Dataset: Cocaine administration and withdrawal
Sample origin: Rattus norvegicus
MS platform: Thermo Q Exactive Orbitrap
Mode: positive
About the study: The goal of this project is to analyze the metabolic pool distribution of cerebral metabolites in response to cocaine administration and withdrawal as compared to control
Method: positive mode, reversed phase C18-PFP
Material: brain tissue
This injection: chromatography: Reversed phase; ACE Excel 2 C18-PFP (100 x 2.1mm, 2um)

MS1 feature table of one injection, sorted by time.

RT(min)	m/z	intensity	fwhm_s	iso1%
3.21	938.7	3.7e4	4	-
3.21	810.6	3.3e4	3	-
3.21	496.2	3.2e4	2	45
3.21	604.4	3.1e4	4	-
3.21	935.0	3.1e4	5	66
3.21	632.8	2.7e4	3	-
3.22	911.5	3.9e4	3	60
3.22	751.4	3.8e4	6	-
3.22	904.7	3.5e4	5	-
3.22	912.3	3.1e4	4	-
3.23	897.8	1.0e5	2	-
3.23	315.2	7.8e4	3	-
3.23	714.3	6.9e4	2	-
3.23	222.3	6.5e4	3	-
3.23	746.2	4.6e4	2	-
3.23	162.1	4.1e4	20	-
3.23	729.4	4.0e4	3	-
3.23	813.2	3.7e4	4	72
3.23	607.1	3.6e4	3	-
3.23	930.8	3.2e4	3	-
3.23	316.2	3.2e4	3	-
3.23	179.2	3.0e4	15	-
3.23	655.3	2.9e4	3	-
3.23	633.5	2.7e4	4	-
3.23	206.1	1.2e5	3	-
3.23	861.3	5.5e4	4	47
3.23	758.9	4.5e4	4	60
3.23	745.9	4.1e4	2	-
3.23	968.9	3.7e4	3	-
3.23	791.0	3.6e4	3	-
3.23	750.5	3.5e4	6	-
3.24	860.5	9.3e4	2	42
3.24	752.8	7.4e4	2	-
3.24	753.6	7.0e4	2	-
3.24	840.7	6.1e4	2	42
3.24	598.9	4.5e4	4	-
3.24	550.3	3.9e4	3	40
3.24	767.4	3.6e4	3	-
3.24	748.6	2.8e4	2	-
3.25	194.1	7.4e4	4	-
3.25	688.8	6.5e4	2	26
3.25	834.9	4.4e4	2	57
3.25	207.0	4.1e4	5	-
3.25	666.8	4.1e4	3	-
3.25	177.0	3.9e4	15	-
3.25	964.3	3.7e4	3	-
3.25	893.7	3.4e4	7	-
3.25	295.2	2.7e4	3	-
3.25	802.8	2.6e4	3	-
3.25	902.8	7.0e4	3	-
3.25	888.3	4.6e4	3	85
3.25	715.6	4.0e4	3	47
3.25	872.9	3.5e4	5	-
3.25	328.1	3.0e4	3	-
3.25	871.9	2.8e4	4	-
3.25	299.2	2.8e4	3	-
3.25	756.6	2.6e4	4	-
3.25	904.2	2.6e4	4	-
3.26	248.0	1.0e5	2	-
3.26	213.0	6.0e4	10	-
3.26	759.7	3.7e4	3	-
3.26	512.3	3.2e4	3	-
3.26	259.3	2.8e4	2	-
3.26	253.1	2.7e4	2	-
3.26	907.4	2.7e4	2	-
3.26	247.2	2.7e4	3	-
3.28	743.8	7.7e4	3	60
3.28	638.5	4.9e4	5	-
3.28	569.3	3.6e4	2	-
3.28	621.5	3.3e4	2	-
3.28	900.7	3.1e4	4	-
3.28	880.3	3.0e4	4	-
3.28	547.1	2.9e4	3	-
3.28	291.2	2.7e4	2	-
3.28	798.2	8.2e4	3	28
3.28	462.3	5.4e4	2	-
3.28	463.4	4.1e4	2	-
3.28	129.2	3.8e4	20	-
3.28	917.6	2.6e4	9	-
3.29	262.1	4.1e4	3	-
3.29	769.6	3.7e4	2	-
3.29	638.3	3.5e4	2	-
3.29	763.9	3.0e4	4	-
3.29	831.9	2.7e4	3	-
3.29	918.4	7.3e4	3	-
3.29	913.7	5.4e4	4	-
3.29	832.3	3.3e4	5	-
3.29	727.4	2.7e4	4	-
3.30	782.3	7.1e4	3	-
3.30	215.1	3.0e4	6	-
3.30	128.2	3.0e4	13	-
3.31	173.1	6.2e4	23	-
3.31	301.1	3.1e4	6	-
3.31	648.5	3.1e4	5	50
3.32	197.1	1.0e5	5	-
3.32	794.5	5.8e4	3	49
3.32	635.8	4.0e4	3	-
3.32	280.1	3.6e4	4	-
3.32	930.9	2.9e4	3	-
3.32	783.6	2.8e4	7	-
